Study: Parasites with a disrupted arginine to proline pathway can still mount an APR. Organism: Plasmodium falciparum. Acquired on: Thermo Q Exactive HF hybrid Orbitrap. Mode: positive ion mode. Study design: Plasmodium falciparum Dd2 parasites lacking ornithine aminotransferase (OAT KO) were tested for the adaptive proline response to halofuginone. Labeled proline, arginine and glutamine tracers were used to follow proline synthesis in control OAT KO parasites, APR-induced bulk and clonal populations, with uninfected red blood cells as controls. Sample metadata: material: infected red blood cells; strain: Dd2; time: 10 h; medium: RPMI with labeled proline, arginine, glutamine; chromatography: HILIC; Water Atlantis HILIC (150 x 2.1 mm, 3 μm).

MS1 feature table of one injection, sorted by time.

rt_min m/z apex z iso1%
6.91 175.140 3.1e6 - -
6.91 166.086 1.7e6 - -
6.91 101.071 1.2e6 - -
6.91 279.093 7.2e5 - -
6.91 102.128 4.8e5 - -
6.91 778.594 4.6e5 1 56
6.91 195.036 3.7e5 - -
6.92 678.505 1.6e6 1 45
6.92 776.578 7.9e5 - -
6.92 127.125 1.6e6 - -
6.92 676.489 3.8e5 1 45
6.93 120.081 5.2e5 1 13
6.93 84.508 4.9e5 - -
6.93 100.075 2.4e6 - -
6.93 166.086 1.6e6 1 11
6.94 157.110 3.6e5 1 12
6.94 129.134 7.9e5 1 4
6.94 218.100 6.4e5 1 8
6.95 166.086 1.2e6 - -
6.95 102.128 5.0e5 - -
6.95 118.065 4.8e5 - -
6.96 74.096 9.3e5 - -
6.96 172.133 3.7e5 - -
6.97 101.071 1.2e6 1 6
6.97 146.165 3.7e5 - -
6.97 158.027 1.7e6 - -
6.97 216.085 8.6e5 - -
6.97 141.000 6.1e5 - -
6.99 231.170 4.8e5 1 10
6.99 195.087 4.6e5 - -
7.00 74.096 1.1e6 - -
7.01 182.081 5.3e5 - -
7.01 194.115 3.6e5 - -
7.01 196.169 2.7e6 - -
7.01 124.087 2.4e6 - -
7.01 100.075 2.3e6 - -
7.01 199.188 4.9e5 1 9
7.01 118.065 4.5e5 - -
7.02 146.165 5.8e5 - -
7.02 130.159 4.9e5 - -
7.02 101.071 1.3e6 - -
7.02 118.065 4.6e5 - -
7.02 197.173 3.6e5 - -
7.03 182.081 8.5e5 1 13
7.03 100.075 2.4e6 - -
7.04 216.085 7.5e5 - -
7.04 118.065 4.8e5 - -
7.05 130.159 5.2e5 - -
7.05 704.484 3.7e5 1 42
7.05 144.982 3.4e5 - -
7.05 124.087 2.6e6 - -
7.05 158.027 1.3e6 - -
7.06 644.425 7.3e5 1 33
7.06 118.065 4.4e5 - -
7.07 102.128 5.1e5 - -
7.07 194.115 3.9e5 - -
7.08 100.075 2.2e6 - -
7.08 146.165 6.8e5 - -
7.08 130.159 5.1e5 1 10
7.08 144.982 3.5e5 - -
7.09 158.027 1.2e6 - -
7.09 216.085 7.2e5 - -
7.11 124.087 1.5e6 - -
7.11 141.000 4.5e5 - -
7.12 102.128 4.7e5 - -
7.13 678.468 2.1e6 1 39
7.14 100.075 2.1e6 - -
7.14 184.073 1.4e6 1 6
7.14 700.451 4.7e5 - -
7.15 74.096 1.7e6 - -
7.15 785.651 1.4e6 - -
7.15 694.464 3.4e5 1 36
7.15 132.102 2.3e6 - -
7.15 100.075 2.3e6 - -
7.15 101.071 9.1e5 - -
7.15 141.000 3.8e5 - -
7.16 158.027 1.1e6 - -
7.16 786.654 6.7e5 - -
7.17 100.075 2.2e6 - -
7.17 787.667 2.0e6 1 49
7.17 86.096 9.5e5 1 6
7.17 132.102 3.2e6 1 7
7.18 74.096 2.2e6 - -
7.18 676.453 1.0e6 1 39
7.18 130.159 4.9e5 - -
7.18 172.133 3.4e5 - -
7.19 100.075 2.3e6 - -
7.19 279.093 7.1e5 - -
7.19 158.027 1.1e6 - -
7.21 196.169 2.6e6 1 13
7.21 100.075 2.3e6 - -
7.21 146.165 8.0e5 1 9
7.21 194.115 3.5e5 - -
7.21 74.096 3.2e6 - -
7.21 664.454 4.9e5 1 39
7.21 759.635 4.9e5 1 47
7.21 757.619 3.7e5 1 50
7.21 733.620 6.6e5 1 44
7.22 100.075 2.2e6 - -
7.22 132.102 1.1e6 - -
7.22 102.128 5.8e5 - -
7.22 124.087 9.5e5 - -
7.23 100.075 2.3e6 - -
7.23 158.027 1.2e6 - -
7.23 216.085 7.5e5 - -
7.24 130.159 4.9e5 - -
7.24 288.289 5.3e5 - -
7.24 144.982 3.9e5 - -
7.24 124.087 1.1e6 - -
7.24 194.115 4.3e5 - -
7.25 198.185 3.4e6 - -
7.25 196.169 2.7e6 - -
7.25 158.027 9.8e5 - -
7.26 666.433 9.6e5 1 36
7.26 130.159 4.8e5 - -
7.26 146.165 8.3e5 - -
7.26 672.420 6.7e5 1 36
7.26 318.166 6.0e5 1 19
7.26 194.115 4.3e5 - -
7.27 118.065 4.4e5 - -
7.27 132.102 1.1e6 - -
7.27 197.173 3.5e5 - -
7.28 158.027 1.2e6 - -
7.28 216.085 7.6e5 - -
7.28 141.000 4.6e5 - -
7.28 731.605 2.1e6 1 50
7.28 144.982 3.9e5 - -
7.28 118.065 4.5e5 - -
7.30 705.589 1.3e6 1 42
7.30 729.589 9.3e5 1 46
7.30 141.000 4.2e5 - -
7.30 132.102 2.0e6 - -
7.30 86.096 8.2e5 1 6
7.30 130.159 4.6e5 - -
7.31 100.075 2.2e6 - -
7.31 302.195 3.5e5 1 15
7.31 144.982 4.3e5 - -
7.31 118.065 4.5e5 - -
7.32 78.173 3.6e5 - -
7.32 74.096 2.7e6 - -
7.32 86.096 7.6e5 - -
7.32 279.093 7.6e5 - -
7.32 260.123 5.9e5 1 11
7.32 130.159 4.5e5 - -
7.32 144.982 4.0e5 - -
7.32 172.133 3.4e5 - -
7.33 100.075 2.2e6 - -
7.33 184.073 1.1e6 - -
7.33 717.589 5.9e5 1 41
7.34 198.185 3.4e6 - -
7.34 636.422 1.3e6 - -
7.34 124.087 8.1e5 - -
7.34 146.165 6.4e5 - -
7.35 100.075 2.2e6 - -
7.35 78.173 8.5e5 - -
7.35 102.128 4.8e5 - -
7.35 78.174 4.7e5 - -
7.35 78.285 3.6e5 - -
7.35 118.065 4.7e5 - -
7.35 637.425 4.4e5 - -
7.36 184.073 1.8e6 1 5
7.37 158.027 1.4e6 1 7
7.37 216.085 7.7e5 - -
7.37 100.075 2.2e6 - -
7.37 184.073 1.4e6 - -
7.38 196.169 2.5e6 - -
7.38 701.557 1.7e6 1 41
7.38 86.096 7.9e5 - -
7.38 146.165 6.9e5 - -
7.38 102.128 5.5e5 - -
7.38 130.159 4.7e5 - -
7.38 74.096 2.5e6 - -
7.38 90.976 1.4e6 - -
7.38 104.107 7.6e5 1 6
7.38 124.087 7.6e5 - -
7.39 141.000 4.2e5 - -
7.39 144.982 3.8e5 - -
7.39 74.096 2.4e6 - -
7.39 689.557 1.0e6 1 39
7.40 158.027 1.1e6 - -
7.40 146.165 6.1e5 - -
7.40 228.955 4.4e5 - -
7.40 675.541 3.8e5 1 48
7.41 723.539 6.4e5 1 46
7.42 793.542 8.3e5 1 45
7.42 711.539 5.9e5 1 44
7.42 269.125 3.4e5 1 23
7.43 697.523 1.3e6 1 40
7.44 703.363 8.5e5 - -
7.45 90.731 3.7e5 - -
7.46 669.370 5.0e5 2 72
7.46 159.967 1.9e6 - -
7.46 295.941 1.3e6 - -
7.46 132.003 6.8e5 - -
7.46 185.115 4.7e5 - -
7.46 635.376 4.0e5 - -
7.46 668.868 2.6e6 - -
7.46 771.350 1.1e6 - -
7.46 107.727 6.0e5 - -
7.46 70.540 5.8e5 - -
7.46 90.730 5.5e5 - -
7.46 78.094 5.0e5 - -
7.46 107.728 4.5e5 - -
7.46 70.541 3.8e5 - -
7.47 85.648 4.5e5 - -
7.47 160.968 7.8e5 - -
7.49 92.981 5.8e5 - -
7.49 430.930 5.3e5 - -
7.49 362.939 5.0e5 - -
7.49 296.942 4.1e5 - -
7.49 364.929 1.4e6 - -
7.49 500.905 1.1e6 - -
7.50 737.357 1.2e6 - -
7.50 430.926 4.1e5 - -
7.50 600.882 4.2e5 - -
7.50 218.151 3.5e5 - -
7.51 304.058 3.4e5 - -
7.51 362.913 5.4e5 - -
7.53 186.221 2.5e6 - -
7.53 158.960 4.6e5 - -
7.53 430.899 3.9e5 - -
7.53 362.914 3.5e5 - -
7.54 74.096 1.2e6 - -
7.56 226.964 3.4e5 - -
7.58 74.096 2.1e6 - -
7.58 102.128 7.7e5 - -
7.58 170.100 7.3e5 - -
7.60 99.091 3.4e5 - -
7.60 158.027 1.6e6 - -
7.60 216.922 1.3e6 - -
7.60 216.085 8.8e5 - -
7.60 141.000 6.4e5 - -
7.60 352.897 4.2e5 - -
7.60 80.948 4.1e5 - -
7.60 218.919 4.1e5 - -
7.60 420.884 4.0e5 - -
7.61 232.917 6.6e5 - -
7.61 118.123 6.3e5 1 9
7.62 74.096 2.6e6 - -
7.62 118.086 4.2e5 - -
7.63 102.128 5.9e5 - -
7.63 442.049 4.3e5 - -
7.63 374.061 3.8e5 1 17
7.64 74.096 2.8e6 - -
7.64 306.074 2.7e6 1 6
7.64 238.087 5.1e5 - -
7.64 226.946 4.7e5 - -
7.64 526.848 1.2e6 - -
7.64 594.835 9.5e5 1 7
7.64 730.809 5.4e5 - -
7.64 662.823 5.2e5 1 11
7.65 158.027 1.4e6 - -
7.66 100.075 2.2e6 - -
7.66 504.866 1.3e6 - -
7.66 436.879 2.4e6 1 5
7.66 186.912 2.0e6 - -
7.66 390.873 1.8e6 1 4
7.66 458.861 1.2e6 - -
7.66 194.115 8.3e5 - -
7.66 102.128 5.9e5 - -
7.67 442.845 2.4e6 1 3
7.67 278.922 9.4e5 - -
7.67 578.819 8.5e5 1 7
7.67 646.806 4.7e5 1 7
7.67 572.853 3.7e5 - -
7.67 368.891 1.9e6 1 5
7.67 510.832 1.4e6 1 5
7.68 793.542 3.5e5 1 54
7.68 124.937 1.6e6 - -
7.68 288.289 5.8e5 - -
7.68 240.924 5.6e5 - -
7.68 144.952 3.5e5 - -
7.69 352.875 3.4e6 1 2
7.69 306.870 2.7e6 - -
7.69 187.225 1.0e6 - -
7.69 102.128 7.1e5 - -
7.69 404.847 2.3e6 - -
7.69 426.828 1.6e6 - -
7.69 502.824 8.2e5 - -
7.69 516.798 8.0e5 - -
7.69 494.816 7.7e5 - -
7.69 244.896 7.0e5 - -
7.69 616.357 6.7e5 1 31
7.69 684.344 6.1e5 1 30
7.69 524.806 6.0e5 - -
7.69 330.893 5.9e5 - -
7.69 584.785 5.8e5 - -
7.69 448.810 5.7e5 - -
7.69 546.788 5.0e5 - -
7.69 140.068 4.7e5 - -
7.69 130.159 4.7e5 - -
7.69 652.772 4.1e5 - -
7.69 183.974 3.9e5 - -
7.69 568.769 3.8e5 - -
7.69 80.131 8.3e5 - -
7.69 420.863 4.1e5 - -
7.70 194.115 1.2e6 1 11
7.70 124.087 7.2e5 - -
7.70 622.782 3.4e5 - -
7.71 124.087 7.3e5 - -
7.71 130.159 5.9e5 - -
7.72 158.027 1.3e6 - -
7.72 100.075 2.2e6 - -
7.72 216.085 9.2e5 1 10
7.73 104.070 8.0e5 - -
7.73 130.159 5.2e5 - -
7.73 194.115 1.0e6 - -
7.73 142.946 7.8e5 - -
7.73 124.087 7.0e5 - -
7.74 100.075 2.4e6 - -
7.74 152.048 1.1e6 - -
7.74 144.982 6.4e5 1 6
7.74 86.060 5.0e5 - -
7.74 106.086 4.5e5 - -
7.74 90.073 8.9e5 - -
7.74 118.065 5.1e5 - -
7.75 104.070 2.0e6 1 6
7.75 288.022 9.4e5 - -
7.75 148.034 8.0e5 - -
7.75 612.323 7.5e5 1 28
7.75 87.044 6.4e5 1 7
7.75 284.009 6.0e5 1 8
7.76 104.070 1.9e6 1 6
7.76 152.048 1.2e6 - -
7.76 90.073 1.1e6 - -
7.76 544.337 8.8e5 1 26
7.76 102.128 6.4e5 - -
7.76 86.060 5.7e5 1 7
7.76 522.355 4.7e5 1 28
7.77 74.096 3.3e6 - -
7.77 242.925 2.4e6 - -
7.77 180.904 9.5e5 - -
7.77 104.107 5.7e5 - -
7.77 106.950 5.1e5 - -
7.77 174.938 4.3e5 - -
7.77 158.922 3.9e5 - -
7.77 108.084 2.5e6 - -
7.77 187.225 9.4e5 - -
7.78 158.027 1.4e6 - -
7.79 122.925 3.3e6 - -
7.80 300.862 9.4e5 - -
7.80 144.982 5.6e5 - -
7.80 384.865 5.0e5 - -
7.80 390.831 4.7e5 - -
7.80 322.844 4.3e5 - -
7.80 514.874 4.0e5 - -
7.80 368.849 3.5e5 - -
7.80 74.096 3.4e6 - -
7.80 316.878 1.6e6 1 2
7.80 378.899 1.3e6 - -
7.80 310.912 1.0e6 1 5
7.80 338.860 9.8e5 - -
7.80 270.873 9.5e5 - -
7.80 278.880 9.5e5 - -
7.80 446.887 9.3e5 - -
7.80 219.023 7.6e5 - -
7.80 244.923 6.9e5 - -
7.80 287.010 5.1e5 - -
7.80 452.853 4.4e5 - -
7.80 197.041 1.5e6 - -
7.80 148.060 1.4e6 - -
7.80 124.087 7.2e5 - -
7.81 248.891 2.6e6 1 2
7.81 174.896 1.6e6 - -
7.81 182.902 5.6e5 - -
7.81 192.024 4.9e5 - -
7.81 202.886 3.5e5 - -
7.82 106.950 2.3e6 - -
7.82 174.938 1.7e6 - -
7.82 394.873 1.2e6 1 6
7.82 213.015 1.1e6 - -
7.82 302.984 5.3e5 - -
7.82 400.839 5.0e5 - -
7.82 530.848 3.6e5 - -
7.82 468.827 3.5e5 - -
7.82 264.865 1.7e6 - -
7.82 332.852 1.2e6 1 3
7.82 135.067 1.0e6 - -
7.82 354.834 6.0e5 - -
7.82 250.970 4.7e5 - -
7.82 316.836 4.7e5 - -
7.82 318.957 4.5e5 - -
7.82 88.058 4.1e5 - -
7.82 207.998 3.8e5 - -
7.82 156.042 3.5e5 - -
7.83 190.912 2.5e6 - -
7.83 326.886 1.2e6 1 5
7.83 462.861 9.1e5 1 6
7.83 234.997 8.0e5 - -
7.83 416.813 4.5e5 - -
7.83 124.923 2.0e6 - -
7.83 104.107 9.4e5 - -
7.83 290.846 7.1e5 - -
7.83 294.854 3.6e5 - -
7.84 174.896 2.0e6 - -
7.84 206.886 1.3e6 - -
7.84 198.876 8.1e5 - -
7.84 252.045 5.3e5 1 14
7.84 214.850 4.2e5 - -
7.84 192.910 4.1e5 - -
